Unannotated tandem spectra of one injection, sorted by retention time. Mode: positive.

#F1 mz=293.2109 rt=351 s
strong (>30%): 293.2123
medium (5-30%): 99.1177 106.0764 121.0670 149.0275 186.0831
weak (<5%): 144.1014 154.8876 155.9781 169.8673 231.9412 277.2162 282.8932 291.1659

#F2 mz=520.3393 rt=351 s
strong (>30%): 184.0758 520.3455
medium (5-30%): 131.0927 158.0658 201.0512 209.0847 301.0062 310.9368 326.1082 476.2155 481.0313 489.0222 490.6996 518.4138

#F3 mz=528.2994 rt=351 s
strong (>30%): 142.9397
medium (5-30%): 106.0527 160.9507 164.1573 189.1268 341.3099 342.3074 445.1408 449.2107 480.2318 481.3207 487.2161 510.0480 526.1891

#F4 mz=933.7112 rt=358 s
strong (>30%): 337.2079 355.2179 635.4592 636.4618
medium (5-30%): 243.0924 261.1029 319.1972 338.2119 343.2251 356.2203 373.2275 637.4635

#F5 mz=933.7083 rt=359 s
strong (>30%): 337.2080 355.2174 635.4597 636.4611
medium (5-30%): 243.0921 261.1029 319.1958 338.2108 343.2246 356.2209 373.2289 637.4697

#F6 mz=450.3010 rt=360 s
strong (>30%): 278.2856 313.2769 450.3032
medium (5-30%): 109.1028 173.0201 205.9824 270.8953 296.2955 297.2950 331.2220 353.2021 415.2341 436.2849 448.3514

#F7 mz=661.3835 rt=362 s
strong (>30%): 661.3762
medium (5-30%): 198.0609 229.1487 330.2662 337.1098 544.2178 563.3419 573.9532 597.2440 639.1249 643.2359
weak (<5%): 250.1812 331.2074 643.2741

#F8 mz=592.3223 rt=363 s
strong (>30%): 180.1029 301.1571
medium (5-30%): 299.1436 302.1614 303.1709 304.1778 343.1664 466.2325 589.3033 592.3267
weak (<5%): 273.1624 300.1457

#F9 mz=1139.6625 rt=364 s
strong (>30%): 283.1929 301.2030
medium (5-30%): 121.0389 137.1319 155.1451 157.0337 239.0978 257.1028 285.1982 296.8515 302.2075 383.2970 531.3495 864.0413

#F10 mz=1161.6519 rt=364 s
strong (>30%): 1161.6464
medium (5-30%): 189.1631 240.0976 242.2829 277.1131 366.1187 411.0427 532.3959 560.5300 679.3126 697.7151 1013.5845 1016.5978 1035.9949

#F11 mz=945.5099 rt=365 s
strong (>30%): 945.5028
medium (5-30%): 259.1089 281.2349 284.9347 299.1175 315.8397 355.2128 378.1809 390.8174 437.2166 465.7119 805.6700 840.4815 943.8073

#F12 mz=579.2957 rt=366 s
strong (>30%): 301.1467
medium (5-30%): 171.9695 280.2359 302.1521 325.0445 365.0521 458.1389 488.2697 509.1345 509.3120 533.5229 537.1432 545.0175 545.7273

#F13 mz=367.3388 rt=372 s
strong (>30%): 367.3408
medium (5-30%): 119.0884 135.1191 147.1176 149.1400 161.1334 175.1039 175.1449 191.1819 215.1877 229.1995 283.2469 285.2631 365.3182

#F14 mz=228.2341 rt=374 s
strong (>30%): 228.2355
medium (5-30%): 90.9783 103.0996 147.0828 149.1257 169.0143 184.2142 186.1145 187.1929 189.7938 191.0259 204.9637 213.1208 217.1225

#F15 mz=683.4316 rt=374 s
strong (>30%): 683.4375
medium (5-30%): 156.0769 214.1154 226.0931 291.1634 294.0663 330.9786 337.1096 423.2794 442.3218 590.3113 597.3389 600.8032 669.3915

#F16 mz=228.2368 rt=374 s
strong (>30%): 228.2336
medium (5-30%): 143.0900 149.0623 165.0585 173.9743 186.9585 190.9701 194.0827 204.9704
weak (<5%): 163.9401

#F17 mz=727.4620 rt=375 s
strong (>30%): 727.4615
medium (5-30%): 130.0745 184.0699 185.0147 205.1224 210.9648 303.1840 314.8725 351.6539 357.2198 496.3486 638.2885 643.2990 690.5109

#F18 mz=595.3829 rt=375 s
strong (>30%): 302.1615 595.3877
medium (5-30%): 180.1028 205.0892 269.1378 301.1580 303.1745 343.1651 344.1742 425.2552 467.2353 474.2236 556.0086 592.3068

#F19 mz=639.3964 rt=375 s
strong (>30%): 99.9929 119.0871 164.1195 198.1168 242.2877 246.8217 257.9564 263.1255 296.1607 347.0736 508.2065 578.3372 585.0211 633.1922

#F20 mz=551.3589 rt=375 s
strong (>30%): 551.3577
medium (5-30%): 548.3548 549.4572
weak (<5%): 246.9381 311.1897 325.1904 329.2024 416.0086 472.9977 481.2322 502.2661 515.0358 523.7257 534.3257

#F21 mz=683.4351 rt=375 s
strong (>30%): 683.4345
medium (5-30%): 133.0878 141.0370 166.9460 199.0897 227.1329 269.1799 294.2329 327.3198 329.2159 339.2240 511.2167 606.6311 680.2991

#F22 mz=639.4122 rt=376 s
strong (>30%): 639.4121
weak (<5%): 178.0712 199.0988 256.0536 337.1732 348.8715 444.0691 467.1753 509.2025 534.0336 568.2296 570.1736 582.5281 617.9668

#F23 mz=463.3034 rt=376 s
strong (>30%): 463.3069
medium (5-30%): 163.0372 267.9523 292.2999 294.3175 321.3263 415.1692 443.1309 460.2708
weak (<5%): 112.0522 125.0765 149.1338 242.2914 451.7082

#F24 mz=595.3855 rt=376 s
strong (>30%): 595.3849
medium (5-30%): 199.0929 301.1570 302.1613 406.3853 593.3359
weak (<5%): 85.0255 241.1156 304.1645 344.1691 455.2377 509.2739 528.3725 593.7869

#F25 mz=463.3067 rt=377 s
strong (>30%): 463.3079
medium (5-30%): 292.3031 377.1923
weak (<5%): 99.9882 136.0805 177.1655 215.0889 225.0894 249.2599 309.0455 310.2134 312.9950 382.9011 421.2792

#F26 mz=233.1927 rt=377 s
strong (>30%): 233.1941
medium (5-30%): 98.9848 119.0178 129.0329 131.0036 139.0691 159.1225 160.1231 166.0243 203.1504 217.1577 219.1363 224.1069 231.1042

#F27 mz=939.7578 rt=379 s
strong (>30%): 339.2234 357.2341 639.4913 640.4943
medium (5-30%): 321.2123 340.2258 345.2403 358.2374 375.2439 641.4965

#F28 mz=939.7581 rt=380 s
strong (>30%): 339.2241 357.2349 639.4913 640.4949
medium (5-30%): 321.2134 340.2279 345.2411 358.2386 375.2451 641.4964

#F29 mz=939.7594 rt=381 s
strong (>30%): 339.2243 357.2346 639.4919 640.4944
medium (5-30%): 321.2130 340.2281 345.2408 358.2390 375.2452 641.4986

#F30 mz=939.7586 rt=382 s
strong (>30%): 339.2240 357.2346 639.4910 640.4941
medium (5-30%): 321.2133 340.2280 345.2406 358.2382 375.2450 641.4962

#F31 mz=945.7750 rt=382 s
strong (>30%): 345.2409
medium (5-30%): 339.2259 340.2276 346.2436 357.2353 358.2377 639.4975 640.4969 641.4933 643.4834 645.5070 646.5105

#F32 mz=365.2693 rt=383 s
strong (>30%): 365.2680
weak (<5%): 105.0658 107.0869 139.1091 183.1178 189.1633 213.1647 219.0762 284.2233 303.2256 319.2231 323.2661 346.3363 359.2712

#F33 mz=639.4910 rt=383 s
strong (>30%): 339.2237 357.2339 375.2446 639.4884
medium (5-30%): 321.2123 339.1727 340.2275 358.2407 376.2415
weak (<5%): 322.2211 341.2277

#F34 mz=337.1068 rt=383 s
strong (>30%): 337.1096
weak (<5%): 97.0078 123.0723 181.0527 234.1273 239.0970 267.1239 280.9691 282.1341 296.3015 314.8872 319.2748 321.2432 335.1734

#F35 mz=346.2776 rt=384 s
strong (>30%): 167.1320 199.1697 201.0859 235.0325 240.2208 253.1290 264.1014 269.2239 281.2584 298.1228 324.0318 326.2668 327.2773 329.2879

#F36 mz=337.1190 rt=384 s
strong (>30%): 137.0699 157.0407 158.0288 159.1034 181.1928 203.0578 205.1009 242.1610 248.1317 253.1323 277.1165 321.2824 322.1831 335.3426

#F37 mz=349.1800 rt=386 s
strong (>30%): 349.1809
medium (5-30%): 121.0883 172.9459 191.0725 197.0123 201.1245 207.1038 210.9010 256.2661 266.9282 302.1781 329.1733 343.7236 347.2580

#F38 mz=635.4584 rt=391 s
strong (>30%): 355.2184 373.2297 635.4598
medium (5-30%): 321.2485 337.1068 337.2138 338.1096 338.2063 356.2264 374.2307 375.2347 378.2219
weak (<5%): 339.1154

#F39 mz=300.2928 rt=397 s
strong (>30%): 300.2922
medium (5-30%): 139.1497 146.1139 161.1362 169.1592 178.0520 245.2257 281.2478 282.2796 283.2644 290.8400
weak (<5%): 121.1018 193.1920 242.1238

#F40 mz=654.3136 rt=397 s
strong (>30%): 311.1914 654.3109
medium (5-30%): 131.0515 172.9969 241.0446 261.0927 290.0671 329.2043 330.2057 335.1748 337.1084 347.0879 475.2828 632.1229

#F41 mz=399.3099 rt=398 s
strong (>30%): 399.3120
medium (5-30%): 85.0279
weak (<5%): 84.0807 86.0302 115.9619 129.0762 130.0909 240.2446 249.9536 317.9440 358.0137 367.0018 397.2955 397.3553

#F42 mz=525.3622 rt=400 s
strong (>30%): 341.3045 525.3592
medium (5-30%): 88.0395 89.0623 173.0231 186.1220 230.1911 342.3076 421.2922 427.1944 483.2335 508.4377 509.3995 522.8555

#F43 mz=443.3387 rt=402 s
strong (>30%): 443.3369
medium (5-30%): 161.1307 266.9262 331.0778 352.2370 357.2332 394.2364 405.7351 423.3607
weak (<5%): 118.9718 187.1424 235.1695 321.1129 398.0092

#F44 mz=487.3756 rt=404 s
strong (>30%): 116.0707 163.1107 176.9921 217.1985 221.0362 285.1807 313.2754 397.2345 418.1828 445.3029 447.5197 454.3214 485.2940 485.3264

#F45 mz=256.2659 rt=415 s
strong (>30%): 256.2685
medium (5-30%): 83.0833 88.0752 97.9920 106.0467 112.0028 144.1006 163.0694 165.0916 167.1421 177.1482 221.0319 239.1571 240.0429

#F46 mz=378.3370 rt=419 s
strong (>30%): 378.3391
medium (5-30%): 173.0341 228.9869 311.1867 329.1995 336.9777 376.3447
weak (<5%): 170.0644 222.1942 289.2609 312.1947 318.9533 342.2952 360.2245

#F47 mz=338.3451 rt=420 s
strong (>30%): 329.2046 338.3414
medium (5-30%): 76.0376 123.1145 130.8927 135.1143 153.1324 184.0758 250.0528 253.0884 311.2054 321.3218 335.1359 336.3369

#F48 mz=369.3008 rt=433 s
strong (>30%): 369.3036
medium (5-30%): 151.9424 168.0437 222.0052 233.1395 243.1015 247.9380 251.0105 287.2762 326.2038 333.0218 354.1756
weak (<5%): 269.1043

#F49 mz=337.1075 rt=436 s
strong (>30%): 337.1081
medium (5-30%): 151.1497 329.1777
weak (<5%): 114.0915 187.8758 207.0730 245.9413 267.0821 309.1098

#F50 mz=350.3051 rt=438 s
strong (>30%): 350.3047
medium (5-30%): 90.9755 113.1342 136.0114 143.0589 178.0828 184.0747 185.0736 202.0782 211.1166 221.1508 235.8226 258.8965 291.1173

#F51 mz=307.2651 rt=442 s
strong (>30%): 151.1511 307.2666
medium (5-30%): 95.0840 109.1003 113.0618 117.0928 137.1328 150.1016 179.1426 209.1546 231.2118 237.1112 251.1400 289.2620

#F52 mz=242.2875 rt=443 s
strong (>30%): 242.2880
medium (5-30%): 76.0790 80.9472 83.0849 88.0787 184.8866 213.9966

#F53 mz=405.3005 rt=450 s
strong (>30%): 405.3002
medium (5-30%): 98.9851 110.1075 147.0434 148.0558 166.0933 242.2024 244.9836 252.7205 289.0691 333.3264 345.2325 363.0609 371.7956

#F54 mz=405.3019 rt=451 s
strong (>30%): 147.0462 405.2989
medium (5-30%): 90.9779 120.0802 120.9664 140.0702 155.0111 165.0601 166.0865 169.0043 220.1685 250.1783 264.2703 346.2623

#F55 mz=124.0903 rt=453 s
strong (>30%): 115.9670 116.9744

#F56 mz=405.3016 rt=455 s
strong (>30%): 405.3005
medium (5-30%): 339.2237 360.3291
weak (<5%): 133.1023 172.9382 187.0558 239.0381 304.0992 321.2131 337.1073 345.2384 357.2461 360.2037 403.3199

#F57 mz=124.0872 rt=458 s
strong (>30%): 124.0868
medium (5-30%): 83.0603

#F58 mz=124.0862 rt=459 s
strong (>30%): 124.0886
weak (<5%): 83.0591 96.0541 115.9664

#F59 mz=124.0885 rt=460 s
strong (>30%): 124.0889
medium (5-30%): 116.9770 121.1027

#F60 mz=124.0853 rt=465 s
strong (>30%): 124.0871
weak (<5%): 83.0560 115.9657

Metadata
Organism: Homo sapiens
MS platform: impact
Preparation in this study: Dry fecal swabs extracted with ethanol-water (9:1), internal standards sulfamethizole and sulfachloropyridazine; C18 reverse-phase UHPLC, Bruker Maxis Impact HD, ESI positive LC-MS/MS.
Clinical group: healthy
Material: feces
Time: day 24
Method: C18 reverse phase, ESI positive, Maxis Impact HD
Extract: ethanol-water (9:1)
Dataset: Malawi Legume Study
Repository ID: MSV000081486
